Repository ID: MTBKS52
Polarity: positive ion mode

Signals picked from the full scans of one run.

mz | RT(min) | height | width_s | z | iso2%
597.491 | 17.69 | 4.1e1 | 6 | - | -
605.901 | 17.70 | 8.5e1 | 4 | - | -
647.627 | 17.71 | 8.1e1 | 5 | - | -
600.559 | 17.71 | 8.1e1 | 4 | - | -
496.492 | 17.71 | 6.4e1 | 3 | - | -
700.667 | 17.72 | 6.7e1 | 7 | - | -
786.803 | 17.72 | 5.5e1 | 4 | - | -
560.509 | 17.72 | 8.8e1 | 7 | - | -
945.856 | 17.73 | 7.1e1 | 6 | - | -
854.802 | 17.73 | 5.6e1 | 6 | - | -
685.619 | 17.73 | 4.2e1 | 6 | - | -
507.453 | 17.73 | 3.0e1 | 5 | - | -
654.622 | 17.75 | 7.7e1 | 4 | - | -
661.648 | 17.76 | 6.4e1 | 5 | - | -
537.541 | 17.76 | 5.3e1 | 5 | - | -
627.530 | 17.76 | 3.6e1 | 5 | - | -
663.623 | 17.77 | 7.9e1 | 4 | - | -
651.616 | 17.77 | 7.7e1 | 6 | - | -
720.650 | 17.77 | 3.1e1 | 4 | - | -
698.652 | 17.77 | 6.4e1 | 12 | - | -
509.490 | 17.78 | 4.7e1 | 4 | - | -
652.649 | 17.80 | 8.9e1 | 3 | - | -
187.969 | 17.83 | 5.7e1 | 4 | - | -
404.801 | 17.84 | 5.7e1 | 3 | - | -
302.894 | 17.85 | 4.6e1 | 4 | - | -
201.005 | 17.86 | 5.8e1 | 3 | - | -
109.527 | 17.86 | 1.4e1 | 4 | - | -
110.521 | 17.87 | 8.0e1 | 5 | - | -
114.970 | 17.87 | 5.5e1 | 4 | - | -
260.869 | 17.87 | 3.2e1 | 4 | - | -
276.885 | 17.88 | 4.5e1 | 4 | - | -
156.972 | 17.89 | 7.2e1 | 9 | - | -
111.985 | 17.90 | 4.3e1 | 3 | - | -
117.934 | 17.90 | 1.8e1 | 3 | - | -
153.956 | 17.93 | 2.3e1 | 3 | - | -
148.469 | 17.93 | 2.0e1 | 6 | - | -
451.789 | 17.94 | 4.3e1 | 3 | - | -
500.774 | 17.94 | 3.7e1 | 4 | - | -
558.731 | 17.95 | 1.7e1 | 3 | - | -
109.023 | 17.97 | 3.1e1 | 4 | - | -
738.637 | 17.97 | 1.2e1 | 6 | - | -
152.993 | 17.98 | 2.8e1 | 4 | - | -
636.699 | 17.98 | 2.1e1 | 7 | - | -
679.663 | 17.98 | 1.6e1 | 5 | - | -
159.969 | 17.99 | 7.0e1 | 4 | - | -
195.913 | 17.99 | 1.6e1 | 4 | - | -
110.519 | 17.99 | 4.9e1 | 5 | - | -
223.992 | 17.99 | 2.4e1 | 4 | - | -
581.738 | 17.99 | 1.7e1 | 4 | - | -
184.979 | 18.01 | 7.6e1 | 7 | - | -
223.909 | 18.03 | 4.4e1 | 4 | - | -
183.989 | 18.04 | 3.6e1 | 4 | - | -
299.897 | 18.04 | 2.5e1 | 5 | - | -
131.971 | 18.04 | 2.1e1 | 7 | - | -
111.977 | 18.05 | 5.6e1 | 5 | - | -
173.943 | 18.05 | 3.6e1 | 4 | 2 | -
142.968 | 18.05 | 8.8e1 | 11 | - | -
414.761 | 18.05 | 4.0e1 | 8 | - | -
156.969 | 18.05 | 3.7e1 | 5 | - | -
409.792 | 18.05 | 1.3e1 | 3 | - | -
100.511 | 18.07 | 2.0e1 | 17 | - | -
504.736 | 18.07 | 1.8e1 | 4 | - | -
287.889 | 18.08 | 7.3e1 | 5 | - | -
151.953 | 18.08 | 1.7e1 | 4 | - | -
140.957 | 18.08 | 1.6e1 | 9 | - | -
258.888 | 18.09 | 8.3e1 | 5 | - | -
258.884 | 18.10 | 7.1e1 | 4 | - | -
527.735 | 18.11 | 1.8e1 | 3 | - | -
475.799 | 18.11 | 8.1e0 | 4 | - | -
139.964 | 18.12 | 6.2e1 | 15 | - | -
153.953 | 18.12 | 1.9e1 | 4 | - | -
101.044 | 18.12 | 7.4e0 | 6 | - | -
326.858 | 18.12 | 6.5e0 | 3 | - | -
185.961 | 18.13 | 8.1e1 | 4 | - | -
126.970 | 18.13 | 2.0e1 | 7 | - | -
235.961 | 18.13 | 1.8e1 | 4 | - | -
261.907 | 18.15 | 1.7e1 | 5 | - | -
173.954 | 18.16 | 2.4e1 | 5 | - | -
157.033 | 18.16 | 1.0e1 | 5 | - | -
507.745 | 18.16 | 1.2e1 | 3 | - | -
455.771 | 18.17 | 3.4e1 | 5 | - | -
187.960 | 18.17 | 1.5e1 | 4 | - | -
573.712 | 18.17 | 1.1e1 | 4 | - | -
258.887 | 18.18 | 7.5e1 | 5 | - | -
100.505 | 18.18 | 2.4e1 | 7 | - | -
133.968 | 18.18 | 1.1e1 | 4 | - | -
483.789 | 18.18 | 8.1e0 | 4 | - | -
154.983 | 18.19 | 7.4e1 | 5 | - | -
143.964 | 18.19 | 3.5e1 | 4 | - | -
303.878 | 18.20 | 2.3e1 | 7 | - | -
300.905 | 18.20 | 1.3e1 | 3 | - | -
100.017 | 18.21 | 6.1e0 | 5 | - | -
201.002 | 18.21 | 1.8e1 | 4 | - | -
156.960 | 18.21 | 1.5e1 | 2 | - | -
384.818 | 18.21 | 6.3e0 | 4 | - | -
310.845 | 18.23 | 3.6e1 | 5 | - | -
111.025 | 18.24 | 5.9e1 | 13 | - | -
165.447 | 18.24 | 4.5e1 | 5 | - | -
159.963 | 18.25 | 5.4e1 | 4 | - | -
155.980 | 18.25 | 8.3e0 | 3 | - | -
476.763 | 18.25 | 6.1e0 | 3 | - | -
146.979 | 18.26 | 1.2e1 | 4 | - | -
144.930 | 18.26 | 1.0e1 | 3 | - | -
124.952 | 18.26 | 4.1e0 | 3 | - | -
223.907 | 18.27 | 2.1e1 | 5 | - | -
126.969 | 18.27 | 1.3e1 | 7 | - | -
140.957 | 18.27 | 1.1e1 | 5 | - | -
142.964 | 18.28 | 6.7e1 | 4 | - | -
338.839 | 18.28 | 5.3e1 | 4 | - | -
208.932 | 18.28 | 9.1e0 | 6 | - | -
191.921 | 18.29 | 6.1e0 | 4 | - | -
210.931 | 18.31 | 4.0e1 | 3 | - | -
238.937 | 18.31 | 1.3e1 | 4 | - | -
183.987 | 18.32 | 1.6e1 | 3 | - | -
154.984 | 18.32 | 4.6e1 | 10 | - | -
156.971 | 18.33 | 2.4e1 | 4 | - | -
208.932 | 18.33 | 9.1e0 | 6 | - | -
424.787 | 18.33 | 5.1e0 | 7 | - | -
246.864 | 18.34 | 1.9e1 | 4 | - | -
310.828 | 18.34 | 1.5e1 | 3 | - | -
114.966 | 18.35 | 2.6e1 | 5 | - | -
102.016 | 18.35 | 1.2e1 | 4 | - | -
165.055 | 18.35 | 4.1e0 | 5 | - | -
143.964 | 18.36 | 4.5e1 | 9 | - | -
171.992 | 18.36 | 2.3e1 | 3 | - | -
101.047 | 18.36 | 8.1e0 | 4 | - | -
103.949 | 18.36 | 5.1e0 | 6 | - | -
363.789 | 18.38 | 7.0e0 | 3 | - | -
125.971 | 18.39 | 4.5e0 | 4 | - | -
157.998 | 18.40 | 8.1e0 | 4 | - | -
105.964 | 18.40 | 7.0e0 | 7 | - | -
130.018 | 18.42 | 8.1e0 | 4 | - | -
334.867 | 18.43 | 2.1e1 | 6 | - | -
112.008 | 18.43 | 1.0e1 | 4 | - | -
261.865 | 18.43 | 5.1e0 | 7 | - | -
186.954 | 18.43 | 7.0e1 | 4 | - | -
158.002 | 18.43 | 2.0e1 | 4 | - | -
128.949 | 18.44 | 3.1e1 | 4 | - | -
114.957 | 18.46 | 1.3e1 | 5 | - | -
500.794 | 18.46 | 6.1e0 | 2 | - | -
101.041 | 18.48 | 1.3e1 | 7 | - | -
443.759 | 18.48 | 4.5e0 | 4 | - | -
159.965 | 18.49 | 2.7e1 | 7 | - | -
303.880 | 18.49 | 2.0e1 | 4 | - | -
236.942 | 18.50 | 2.3e1 | 5 | - | -
146.943 | 18.50 | 1.7e1 | 5 | - | -
265.902 | 18.50 | 5.1e0 | 4 | - | -
156.964 | 18.51 | 1.6e1 | 5 | - | -
117.928 | 18.51 | 9.3e0 | 8 | - | -
130.013 | 18.51 | 7.4e0 | 3 | - | -
351.897 | 18.51 | 3.6e0 | 5 | - | -
117.949 | 18.52 | 1.9e1 | 6 | - | -
111.972 | 18.52 | 1.3e1 | 4 | - | -
151.947 | 18.52 | 9.1e0 | 4 | - | -
310.850 | 18.53 | 2.6e1 | 4 | - | -
114.969 | 18.53 | 1.6e1 | 4 | - | -
128.957 | 18.54 | 3.3e1 | 5 | - | -
193.923 | 18.54 | 6.6e1 | 3 | - | -
143.959 | 18.54 | 4.6e1 | 4 | - | -
100.937 | 18.56 | 9.1e0 | 2 | - | -
101.051 | 18.56 | 8.9e0 | 2 | - | -
107.944 | 18.56 | 8.6e0 | 5 | - | -
176.985 | 18.57 | 4.1e0 | 6 | - | -
139.968 | 18.58 | 4.5e1 | 7 | - | -
135.949 | 18.58 | 2.8e1 | 7 | - | -
193.918 | 18.59 | 4.7e1 | 3 | - | -
200.997 | 18.59 | 8.1e0 | 5 | - | -
142.958 | 18.60 | 3.9e1 | 11 | - | -
112.955 | 18.61 | 5.1e0 | 5 | - | -
158.004 | 18.62 | 1.7e1 | 5 | - | -
136.964 | 18.62 | 9.1e0 | 3 | - | -
110.020 | 18.62 | 7.1e0 | 6 | - | -
275.884 | 18.64 | 1.4e1 | 4 | - | -
129.059 | 18.65 | 5.7e0 | 6 | - | -
157.029 | 18.66 | 8.1e0 | 3 | - | -
100.925 | 18.67 | 5.2e0 | 8 | - | -
126.954 | 18.67 | 3.0e0 | 5 | - | -
111.969 | 18.69 | 8.1e0 | 3 | - | -
165.443 | 18.69 | 3.3e0 | 6 | - | -
182.975 | 18.70 | 5.2e1 | 5 | - | -
143.952 | 18.70 | 3.6e1 | 4 | - | -
408.796 | 18.70 | 1.3e1 | 5 | - | -
165.062 | 18.70 | 4.1e0 | 5 | - | -
417.777 | 18.70 | 3.0e0 | 4 | - | -
161.003 | 18.70 | 3.7e0 | 4 | - | -
170.898 | 18.71 | 5.1e0 | 3 | - | -
237.948 | 18.71 | 4.1e0 | 4 | - | -
101.972 | 18.71 | 4.1e0 | 2 | - | -
139.962 | 18.72 | 3.1e1 | 6 | - | -
105.961 | 18.73 | 3.0e0 | 3 | - | -
241.861 | 18.74 | 4.2e0 | 5 | - | -
143.240 | 18.74 | 3.0e0 | 2 | - | -
108.958 | 18.76 | 3.0e0 | 5 | - | -
166.448 | 18.76 | 2.0e0 | 4 | - | -
106.996 | 18.76 | 8.1e0 | 4 | - | -
161.973 | 18.76 | 5.1e0 | 6 | - | -
102.093 | 18.76 | 4.1e0 | 5 | - | -
153.963 | 18.77 | 4.1e0 | 4 | - | -
118.947 | 18.78 | 7.4e1 | 9 | - | -
163.943 | 18.78 | 2.3e1 | 5 | - | -
149.945 | 18.78 | 7.1e0 | 4 | - | -
385.824 | 18.78 | 5.1e0 | 4 | - | -
225.899 | 18.78 | 3.0e0 | 4 | - | -
404.761 | 18.78 | 2.0e0 | 5 | - | -
107.947 | 18.79 | 2.1e1 | 7 | 1 | -
100.938 | 18.79 | 1.0e1 | 7 | - | -
153.932 | 18.80 | 5.1e0 | 4 | - | -
166.448 | 18.80 | 2.0e0 | 4 | - | -
143.963 | 18.81 | 5.0e1 | 15 | - | -
576.727 | 18.81 | 3.0e0 | 2 | - | -
383.835 | 18.81 | 4.1e0 | 4 | - | -
101.043 | 18.82 | 1.2e1 | 6 | - | -
149.949 | 18.82 | 7.1e0 | 5 | - | -
162.969 | 18.82 | 2.0e0 | 5 | - | -
186.963 | 18.84 | 5.2e1 | 4 | - | -
107.953 | 18.84 | 1.4e1 | 5 | - | -
128.036 | 18.84 | 4.1e0 | 2 | - | -
340.829 | 18.84 | 4.1e0 | 3 | - | -
164.948 | 18.84 | 3.4e0 | 6 | - | -
145.924 | 18.85 | 2.2e1 | 5 | - | -
177.993 | 18.85 | 2.0e0 | 4 | - | -
111.027 | 18.86 | 1.9e1 | 5 | - | -
111.977 | 18.86 | 4.3e0 | 5 | - | -
456.752 | 18.86 | 2.0e0 | 4 | - | -
417.830 | 18.86 | 2.0e0 | 4 | - | -
130.971 | 18.87 | 6.4e1 | 7 | - | -
135.946 | 18.87 | 3.5e1 | 4 | - | -
106.987 | 18.87 | 5.1e0 | 2 | - | -
139.967 | 18.88 | 3.6e1 | 8 | - | -
117.931 | 18.88 | 3.5e1 | 7 | - | -
236.962 | 18.88 | 1.6e1 | 5 | - | -
156.983 | 18.89 | 9.5e0 | 5 | - | -
130.015 | 18.89 | 7.1e0 | 2 | - | -
113.966 | 18.90 | 4.1e1 | 10 | - | -
128.952 | 18.90 | 2.8e1 | 9 | - | -
258.878 | 18.90 | 1.7e1 | 5 | - | -
130.968 | 18.91 | 5.6e1 | 4 | - | -
100.930 | 18.91 | 1.0e1 | 5 | - | -
165.444 | 18.92 | 4.1e0 | 3 | - | -
116.962 | 18.92 | 3.0e0 | 5 | - | -
118.943 | 18.93 | 5.6e1 | 9 | - | -
156.960 | 18.93 | 9.7e0 | 4 | - | -
184.988 | 18.94 | 2.1e1 | 5 | - | -
263.880 | 18.94 | 1.1e1 | 4 | - | -
191.000 | 18.95 | 2.0e0 | 3 | - | -
327.851 | 18.95 | 2.0e0 | 6 | - | -
310.845 | 18.96 | 9.8e0 | 4 | - | -
140.967 | 18.97 | 1.0e1 | 7 | - | -
191.955 | 18.97 | 5.1e0 | 6 | - | -
171.160 | 18.98 | 4.1e0 | 7 | - | -
554.805 | 18.98 | 2.0e0 | 3 | - | -
163.946 | 18.99 | 3.5e1 | 5 | - | -
146.940 | 18.99 | 3.2e1 | 5 | - | -
107.956 | 18.99 | 1.5e1 | 3 | - | -
263.857 | 18.99 | 1.5e1 | 2 | - | -
145.938 | 19.00 | 4.1e1 | 6 | - | -
154.967 | 19.00 | 1.4e1 | 6 | - | -
144.954 | 19.01 | 6.1e0 | 7 | - | -
121.975 | 19.01 | 4.1e0 | 4 | - | -
422.774 | 19.02 | 4.1e0 | 3 | - | -
139.021 | 19.03 | 1.8e1 | 4 | - | -
185.001 | 19.03 | 1.4e1 | 4 | - | -
201.000 | 19.03 | 7.1e0 | 3 | - | -
112.962 | 19.03 | 4.7e0 | 4 | - | -
194.937 | 19.03 | 3.0e0 | 4 | - | -
103.944 | 19.03 | 3.0e0 | 4 | - | -
156.975 | 19.04 | 1.0e1 | 7 | - | -
106.992 | 19.04 | 9.5e0 | 4 | - | -
503.809 | 19.04 | 3.0e0 | 4 | - | -
158.014 | 19.05 | 6.1e0 | 3 | - | -
130.971 | 19.06 | 5.4e1 | 5 | - | -
139.961 | 19.07 | 2.3e1 | 5 | - | -
179.081 | 19.07 | 1.1e1 | 3 | - | -
187.970 | 19.07 | 5.3e0 | 5 | - | -
119.060 | 19.07 | 5.1e0 | 3 | - | -
267.051 | 19.08 | 5.1e0 | 4 | - | -
102.090 | 19.08 | 4.1e0 | 4 | - | -
133.960 | 19.08 | 3.0e0 | 4 | - | -
117.938 | 19.09 | 2.8e1 | 8 | - | -
310.845 | 19.09 | 1.0e1 | 4 | - | -
582.166 | 19.09 | 3.0e0 | 2 | - | -
130.968 | 19.09 | 5.4e1 | 10 | - | -
107.951 | 19.09 | 2.1e1 | 8 | - | -
149.962 | 19.10 | 1.1e1 | 5 | - | -
100.930 | 19.10 | 9.1e0 | 4 | - | -
133.960 | 19.10 | 3.0e0 | 4 | - | -
118.942 | 19.11 | 6.1e1 | 14 | - | -
145.961 | 19.13 | 1.7e1 | 5 | - | -
128.032 | 19.13 | 6.1e0 | 8 | - | -
455.705 | 19.13 | 3.0e0 | 5 | - | -
113.969 | 19.14 | 3.5e1 | 5 | - | -
303.060 | 19.14 | 3.0e0 | 5 | - | -
153.964 | 19.14 | 3.0e0 | 3 | - | -
135.948 | 19.14 | 5.4e1 | 4 | - | -
191.956 | 19.14 | 5.1e0 | 4 | - | -
116.965 | 19.14 | 4.6e0 | 6 | - | -
492.722 | 19.18 | 5.1e0 | 2 | - | -
117.937 | 19.19 | 2.7e1 | 8 | - | -
135.946 | 19.20 | 4.4e1 | 7 | - | -
106.985 | 19.20 | 7.0e0 | 8 | - | -
139.023 | 19.20 | 2.0e1 | 3 | - | -
139.960 | 19.21 | 1.5e1 | 4 | - | -
213.934 | 19.21 | 5.0e0 | 5 | - | -
113.965 | 19.23 | 2.9e1 | 4 | - | -
159.963 | 19.23 | 1.7e1 | 6 | - | -
107.073 | 19.23 | 4.1e0 | 6 | - | -
277.851 | 19.23 | 3.0e0 | 4 | - | -
140.974 | 19.24 | 7.7e0 | 4 | - | -
186.965 | 19.25 | 5.9e1 | 8 | - | -
143.961 | 19.25 | 3.9e1 | 3 | - | -
105.955 | 19.26 | 1.1e1 | 2 | - | -
144.958 | 19.26 | 7.1e0 | 5 | - | -
356.825 | 19.26 | 2.0e0 | 4 | - | -
130.969 | 19.28 | 6.0e1 | 7 | - | -
161.960 | 19.28 | 4.1e0 | 4 | - | -
146.939 | 19.30 | 2.5e1 | 5 | - | -
235.859 | 19.30 | 3.0e0 | 5 | - | -
242.887 | 19.31 | 2.0e0 | 4 | - | -
342.863 | 19.31 | 2.0e0 | 5 | - | -
143.964 | 19.32 | 4.3e1 | 9 | - | -
140.988 | 19.33 | 1.3e1 | 6 | - | -
112.962 | 19.36 | 4.1e0 | 4 | - | -
113.968 | 19.36 | 3.1e1 | 4 | - | -
180.970 | 19.36 | 3.0e0 | 5 | - | -
186.957 | 19.37 | 4.2e1 | 4 | - | -
236.929 | 19.37 | 1.1e1 | 3 | - | -
100.936 | 19.37 | 7.8e0 | 5 | - | -
101.041 | 19.38 | 9.1e0 | 9 | - | -
118.943 | 19.39 | 5.6e1 | 4 | - | -
471.802 | 19.39 | 4.1e0 | 3 | - | -
124.961 | 19.39 | 4.1e0 | 5 | - | -
161.949 | 19.40 | 2.0e0 | 6 | - | -
100.930 | 19.41 | 8.2e0 | 6 | - | -
182.983 | 19.42 | 2.1e1 | 5 | - | -
146.933 | 19.42 | 2.0e1 | 4 | - | -
114.970 | 19.43 | 9.1e0 | 5 | - | -
128.046 | 19.43 | 4.1e0 | 4 | - | -
156.945 | 19.44 | 5.1e0 | 2 | - | -
